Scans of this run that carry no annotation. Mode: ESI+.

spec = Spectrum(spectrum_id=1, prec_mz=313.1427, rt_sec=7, mass_to_charge=np.array([91.0554,121.0306,149.0228,205.0861,295.2272,313.1431]), I=np.array([87,5,100,16,8,27]))

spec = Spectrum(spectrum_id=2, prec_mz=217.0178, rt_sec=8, mass_to_charge=np.array([54.9847,56.9619,59.0601,97.9870,98.9692,111.0373,114.9089,128.0523,155.0607,157.0077,157.0202,158.0018,173.0690,176.0143,199.0291,200.1291]), I=np.array([5,4,5,5,100,7,4,6,17,13,5,70,11,6,4,6]))

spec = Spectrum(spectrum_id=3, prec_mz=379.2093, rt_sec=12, mass_to_charge=np.array([149.0222,154.9314,172.9434,195.0403,196.9416,196.9540,214.9540,232.9642,256.9651,256.9966,258.9433,258.9644,261.1463,275.0104,280.0970,296.9527,318.9958,319.0295,337.0225]), I=np.array([35,6,11,6,13,5,100,13,32,10,13,23,5,14,4,9,5,5,5]))

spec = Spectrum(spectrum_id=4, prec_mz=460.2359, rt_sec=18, mass_to_charge=np.array([87.0393,89.0536,103.0330,131.0613,133.0774,147.0572,147.0923,163.0862,177.1037,191.0782,207.1105,235.1037,279.1255,323.1500,339.1781,341.1625,367.1742,397.1827,443.1858]), I=np.array([5,4,44,5,7,13,5,5,5,19,8,23,10,9,8,4,10,43,100]))

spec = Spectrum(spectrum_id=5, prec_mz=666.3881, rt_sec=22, mass_to_charge=np.array([103.0391,112.8959,133.0855,177.1108,229.1004,299.1417,315.0968,315.1360,316.0976,316.1360,333.1047,334.1077,429.1645,443.1549,482.2028,529.1969,530.2130,548.2247,588.2086,588.2503,606.2216,613.3464,630.2244,631.2471,648.2427,649.2408,649.3579,666.3856]), I=np.array([4,3,5,2,3,12,3,9,6,8,6,4,3,3,2,4,12,2,9,3,3,3,4,2,8,24,20,100]))

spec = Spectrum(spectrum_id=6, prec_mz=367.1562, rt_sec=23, mass_to_charge=np.array([104.9922,112.8959,120.9658,186.9955,202.9692,268.8310,268.9976,284.9715,367.1572]), I=np.array([2,4,4,3,13,3,4,24,100]))

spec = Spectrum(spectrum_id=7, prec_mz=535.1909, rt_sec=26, mass_to_charge=np.array([114.8955,136.9380,234.9125,292.8793,294.8796,336.8826,341.0818,354.8881,354.9506,436.9296,436.9464,436.9721,437.0749,437.2352,447.1350,452.9244,453.2054,474.8378,475.0346,475.1265,475.1903,490.8408,490.8741,517.1653,535.1921]), I=np.array([3,6,5,3,2,2,4,3,3,3,3,3,5,60,3,4,56,4,5,3,50,4,3,21,100]))

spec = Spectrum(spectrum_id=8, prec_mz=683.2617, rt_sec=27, mass_to_charge=np.array([585.2851,623.2446,683.2578]), I=np.array([100,21,18]))

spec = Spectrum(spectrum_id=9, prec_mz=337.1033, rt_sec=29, mass_to_charge=np.array([59.0641,94.9332,96.9275,100.0786,112.8957,136.9378,138.9366,156.1342,160.9866,172.9075,176.8739,178.8699,180.9701,193.9895,194.9040,201.0471,236.9128,238.9179,254.9119,254.9745,255.0676,277.0246,277.0798,279.0921,292.8779,317.0589,320.1663,337.1069]), I=np.array([4,3,8,2,2,6,6,3,3,2,11,4,2,2,4,5,3,5,6,33,3,2,4,29,6,4,2,100]))

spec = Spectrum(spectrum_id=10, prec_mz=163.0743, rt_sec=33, mass_to_charge=np.array([51.0246,77.0401,80.0530,84.0826,105.0351,117.0584,130.0634,132.0820,135.0458,163.0773]), I=np.array([9,55,8,6,100,10,10,11,4,78]))

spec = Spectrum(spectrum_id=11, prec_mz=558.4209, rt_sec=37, mass_to_charge=np.array([59.0512,117.0912,144.1015,144.1342,144.1721,175.1370,233.1788,291.2102,309.2276,437.1931,475.0168,541.3919,558.4209]), I=np.array([6,4,4,4,2,7,4,2,2,5,2,38,100]))

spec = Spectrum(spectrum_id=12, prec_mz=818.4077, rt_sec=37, mass_to_charge=np.array([119.0852,281.1382,387.1797,404.2062,415.2112,432.2377,818.4089]), I=np.array([11,5,28,15,100,44,17]))

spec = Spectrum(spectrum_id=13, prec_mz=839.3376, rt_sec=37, mass_to_charge=np.array([425.1338,453.1665,839.3391]), I=np.array([32,100,12]))

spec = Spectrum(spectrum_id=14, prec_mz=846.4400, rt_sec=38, mass_to_charge=np.array([119.0854,135.0799,281.1382,415.2099,432.2368,846.4398]), I=np.array([13,4,9,100,42,16]))

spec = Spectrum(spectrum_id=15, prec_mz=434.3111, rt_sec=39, mass_to_charge=np.array([59.0630,107.0854,119.0858,120.0890,121.0925,135.0807,136.0835,137.0865,282.1408,283.1439,417.2177,434.3106]), I=np.array([7,4,50,32,9,20,13,5,6,9,100,40]))

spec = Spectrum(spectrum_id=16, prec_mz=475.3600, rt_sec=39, mass_to_charge=np.array([59.0626,60.0657,100.1115,119.0841,376.2597,416.2126,419.2280,475.3651]), I=np.array([100,16,7,5,59,5,5,76]))

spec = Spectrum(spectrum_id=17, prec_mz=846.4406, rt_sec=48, mass_to_charge=np.array([119.0862,281.1387,415.2108,432.2376,846.4406]), I=np.array([10,6,100,28,10]))

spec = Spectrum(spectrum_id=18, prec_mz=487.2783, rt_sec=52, mass_to_charge=np.array([59.0624,73.0801,232.9881,324.9015,342.9160,427.0088,470.2633,485.7225,487.2806]), I=np.array([24,1,1,1,1,4,1,3,100]))

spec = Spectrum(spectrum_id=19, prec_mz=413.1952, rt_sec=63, mass_to_charge=np.array([59.0631,100.1136,119.0847,133.0646,148.8899,151.0741,232.9827,250.9943,275.0688,279.1210,293.0034,311.0166,317.1693,352.9229,353.0264,353.1939,371.0600,376.8610,377.3043,378.3116,395.1929,395.2888,396.2738,413.1988]), I=np.array([10,5,8,48,11,4,80,27,4,53,100,27,4,6,58,6,5,4,4,4,5,8,9,78]))

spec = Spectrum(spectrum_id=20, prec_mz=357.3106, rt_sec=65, mass_to_charge=np.array([59.0627,130.8898,247.0987,256.9510,284.1220,297.0441,357.3089]), I=np.array([100,9,4,17,13,18,50]))

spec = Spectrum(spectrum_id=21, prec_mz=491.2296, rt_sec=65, mass_to_charge=np.array([59.0627,104.1092,119.0892,146.9821,195.0370,281.0011,370.8586,431.2610,432.2369,455.3535,473.3546,491.2293]), I=np.array([29,5,6,11,10,6,14,33,7,11,16,100]))

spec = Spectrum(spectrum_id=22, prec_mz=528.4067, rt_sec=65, mass_to_charge=np.array([89.0606,133.0854,177.1087,279.2343,335.2999,349.2890,351.2590,371.2090,371.2296,387.2480,405.3700,475.3795,493.3900,511.2073,511.3915,528.4095]), I=np.array([4,7,2,3,2,4,3,2,15,2,2,10,13,6,41,100]))

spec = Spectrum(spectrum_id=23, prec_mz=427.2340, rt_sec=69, mass_to_charge=np.array([59.0633,286.2456,367.2308,367.2510,410.3109,427.2293]), I=np.array([40,7,3,4,3,100]))

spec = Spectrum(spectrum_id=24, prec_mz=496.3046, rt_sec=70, mass_to_charge=np.array([83.0874,89.0628,100.1125,105.1087,119.0840,125.0024,133.0851,184.0762,185.0709,186.0762,263.1284,283.1743,397.2037,425.3322,478.3192,479.3588]), I=np.array([11,5,64,7,12,5,5,28,14,16,93,15,100,13,11,8]))

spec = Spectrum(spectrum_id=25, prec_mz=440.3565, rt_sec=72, mass_to_charge=np.array([89.0616,133.0865,149.0257,177.1091,283.1763,289.1544,423.3299,440.3549]), I=np.array([20,17,5,11,43,4,100,96]))

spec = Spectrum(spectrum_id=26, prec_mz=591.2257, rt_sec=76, mass_to_charge=np.array([116.9681,195.0361,397.2921,408.2518,531.3313,532.2465,533.3942,549.3597,574.2460,574.4087,591.2198]), I=np.array([9,100,12,4,6,17,4,4,9,6,22]))

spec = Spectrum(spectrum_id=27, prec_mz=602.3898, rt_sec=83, mass_to_charge=np.array([184.0723,526.3307,544.3381,602.3845]), I=np.array([11,5,100,9]))

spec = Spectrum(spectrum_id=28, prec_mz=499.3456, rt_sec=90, mass_to_charge=np.array([59.0617,86.0987,125.0014,133.0869,184.0720,185.0767,186.0796,187.0808,195.0369,199.2237,327.2058,327.2913,373.9691,373.9892,481.3338,481.3652,482.3798,499.3508]), I=np.array([5,2,3,2,32,16,29,10,4,2,5,2,4,4,2,3,12,100]))

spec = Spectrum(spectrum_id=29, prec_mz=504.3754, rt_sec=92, mass_to_charge=np.array([89.0611,122.0675,133.0847,165.0908,177.1125,247.2034,292.2269,293.2371,337.2614,360.2143,361.2066,361.2303,363.2853,487.3550,504.3791]), I=np.array([3,4,7,3,3,4,7,5,3,8,10,3,10,64,100]))

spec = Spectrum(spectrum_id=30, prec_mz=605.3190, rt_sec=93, mass_to_charge=np.array([59.0618,184.0720,185.0767,195.0364,217.0189,262.2334,317.1788,411.0469,411.0825,411.2554,425.1591,442.3105,507.3441,520.3101,520.3326,546.3646,547.3510,547.3960,564.1920,587.4395,588.4283,603.4974,605.3212]), I=np.array([6,2,1,2,12,1,7,10,1,1,3,1,1,2,1,2,17,2,1,1,3,1,100]))

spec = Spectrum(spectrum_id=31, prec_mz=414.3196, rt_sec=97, mass_to_charge=np.array([89.0612,121.0653,133.0856,165.0906,177.1115,209.1190,247.2064,271.1542,291.2335,397.2950,414.3190]), I=np.array([6,16,5,14,4,6,5,94,5,100,56]))

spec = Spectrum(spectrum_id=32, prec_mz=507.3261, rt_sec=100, mass_to_charge=np.array([104.1071,184.0753,313.2686,421.2362,459.2473,462.2835,478.3303,478.3639,496.3379,507.3281]), I=np.array([4,6,1,1,13,2,5,1,24,100]))

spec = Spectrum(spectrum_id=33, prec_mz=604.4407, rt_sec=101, mass_to_charge=np.array([184.0738,305.2505,528.3420,546.3531,587.4124,604.4384]), I=np.array([12,5,5,99,19,100]))

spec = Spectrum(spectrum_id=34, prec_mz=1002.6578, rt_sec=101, mass_to_charge=np.array([459.2549,496.3401,518.3198,991.6644,1002.6609]), I=np.array([2,13,10,42,100]))

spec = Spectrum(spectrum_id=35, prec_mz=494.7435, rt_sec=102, mass_to_charge=np.array([104.1045,165.0290,184.0786,228.9971,229.0059,300.2909,301.2887,417.1556,435.1664,435.1775,463.7820,476.3873,477.2091,477.2234]), I=np.array([7,7,12,12,24,100,21,10,16,14,11,7,22,35]))

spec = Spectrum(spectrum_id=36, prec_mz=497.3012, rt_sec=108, mass_to_charge=np.array([86.0978,104.1081,105.1116,125.0006,184.0737,185.0764,314.2768,479.3319]), I=np.array([5,24,7,7,100,31,7,49]))

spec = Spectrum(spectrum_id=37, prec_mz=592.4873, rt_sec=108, mass_to_charge=np.array([59.0629,173.1345,277.2157,279.2331,463.3763,512.4487,534.3461,539.4421,557.4548,575.4609]), I=np.array([17,4,22,59,6,5,8,7,100,10]))

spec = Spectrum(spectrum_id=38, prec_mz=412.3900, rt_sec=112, mass_to_charge=np.array([59.0632,100.1126,148.8862,149.0267,217.0163,218.0226,232.9823,293.0052,311.0139,313.2942,352.0414,352.2160,376.3133,377.3051,395.2987,412.3879]), I=np.array([88,11,6,4,35,37,26,21,5,4,30,4,4,4,6,100]))

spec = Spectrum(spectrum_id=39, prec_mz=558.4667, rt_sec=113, mass_to_charge=np.array([97.1025,155.1429,161.1345,189.1628,195.0365,196.0396,207.1757,225.1835,245.2267,263.2379,281.2489,299.2559,317.2695,487.4163,505.4215,523.4355,541.4464,558.4589]), I=np.array([5,4,5,11,17,5,12,13,9,20,100,40,69,5,14,63,29,56]))

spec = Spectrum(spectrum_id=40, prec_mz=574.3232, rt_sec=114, mass_to_charge=np.array([119.0868,184.0722,195.0381,271.1380,421.2062,423.2174,514.2241,515.2200,539.2805,556.3683,557.2945,574.3169]), I=np.array([28,11,6,5,17,8,16,7,5,9,100,13]))

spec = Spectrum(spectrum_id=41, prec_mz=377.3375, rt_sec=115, mass_to_charge=np.array([59.0628,98.9753,195.0341,256.9637,274.9751,292.9800,316.9979,319.1974,337.2137]), I=np.array([45,5,8,100,15,4,5,28,5]))

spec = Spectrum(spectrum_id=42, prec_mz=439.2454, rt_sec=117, mass_to_charge=np.array([135.0818,161.1358,207.1000,305.1725,319.1957,320.2000,337.2057,379.2234,439.2487]), I=np.array([4,4,5,6,100,8,16,14,24]))

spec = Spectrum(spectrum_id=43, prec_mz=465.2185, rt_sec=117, mass_to_charge=np.array([119.0866,131.0869,165.0493,167.0588,195.1159,197.0718,220.1255,222.1469,223.1496,225.0680,235.1479,236.1592,237.1685,281.1117,299.1154,313.1359,331.1433,337.2017,430.3413,465.2173]), I=np.array([10,7,8,5,4,12,38,5,11,12,100,5,22,7,13,6,48,4,13,18]))

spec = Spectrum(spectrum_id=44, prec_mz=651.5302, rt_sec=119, mass_to_charge=np.array([59.0631,184.0790,195.0419,457.3057,485.2650,544.3463,591.2748,591.3863,651.5258]), I=np.array([11,1,1,1,1,1,1,1,100]))

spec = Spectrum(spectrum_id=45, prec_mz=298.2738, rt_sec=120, mass_to_charge=np.array([81.0671,96.0843,123.1199,149.0133,151.1485,196.9138,196.9194,256.9680,263.2432,281.2354,281.2579,282.0561,298.2776]), I=np.array([1,3,2,3,2,3,4,17,1,2,9,1,100]))

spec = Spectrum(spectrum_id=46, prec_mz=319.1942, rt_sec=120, mass_to_charge=np.array([56.9691,71.9646,81.0703,110.9748,110.9815,151.0933,167.0385,262.1086,319.1942]), I=np.array([2,1,1,1,1,3,1,1,100]))

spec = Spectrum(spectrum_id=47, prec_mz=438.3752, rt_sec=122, mass_to_charge=np.array([89.0612,97.0992,133.0855,155.0064,239.1498,244.2690,266.2823,284.2947,319.1930,320.1962,364.2661,378.2322,385.3141,395.2482,403.3193,420.2853,421.3439,438.3719]), I=np.array([7,5,11,5,45,4,100,45,33,5,16,14,4,5,6,42,17,19]))

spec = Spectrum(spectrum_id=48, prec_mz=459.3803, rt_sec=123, mass_to_charge=np.array([59.0629,297.2213,297.2420,441.3735,459.3753]), I=np.array([56,7,6,7,100]))

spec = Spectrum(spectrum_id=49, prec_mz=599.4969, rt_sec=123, mass_to_charge=np.array([59.0627,184.0792,195.0316,195.0386,319.1943,337.2101]), I=np.array([64,11,19,17,100,15]))

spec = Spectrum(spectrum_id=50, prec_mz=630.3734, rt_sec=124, mass_to_charge=np.array([86.0997,100.1113,119.0847,133.0647,203.0102,243.0981,262.0821,263.1355,279.2245,281.2422,304.0227,397.1979,473.2486,473.2707,492.3365,496.7556,527.2024,531.2700,532.3330,532.3844,548.2902,548.3117,570.2786,570.3469,572.3676,595.1139,613.3458,630.3754]), I=np.array([2,3,10,3,2,2,7,6,1,2,3,6,2,9,2,2,16,31,32,1,2,2,2,2,5,2,2,100]))

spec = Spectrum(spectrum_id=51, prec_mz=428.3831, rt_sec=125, mass_to_charge=np.array([59.0632,121.0665,209.1171,265.1136,271.1425,271.1577,308.2205,369.2118,375.3163,393.3183,393.3324,411.3104,411.3337,428.3789]), I=np.array([40,9,2,6,14,21,9,31,20,7,17,14,19,100]))

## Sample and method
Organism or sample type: Homo sapiens
Study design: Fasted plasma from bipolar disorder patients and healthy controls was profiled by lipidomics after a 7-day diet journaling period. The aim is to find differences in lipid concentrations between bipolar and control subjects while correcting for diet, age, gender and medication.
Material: fasted plasma
Method: positive mode QTOF
Clinical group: bipolar disorder (type I)
Dataset: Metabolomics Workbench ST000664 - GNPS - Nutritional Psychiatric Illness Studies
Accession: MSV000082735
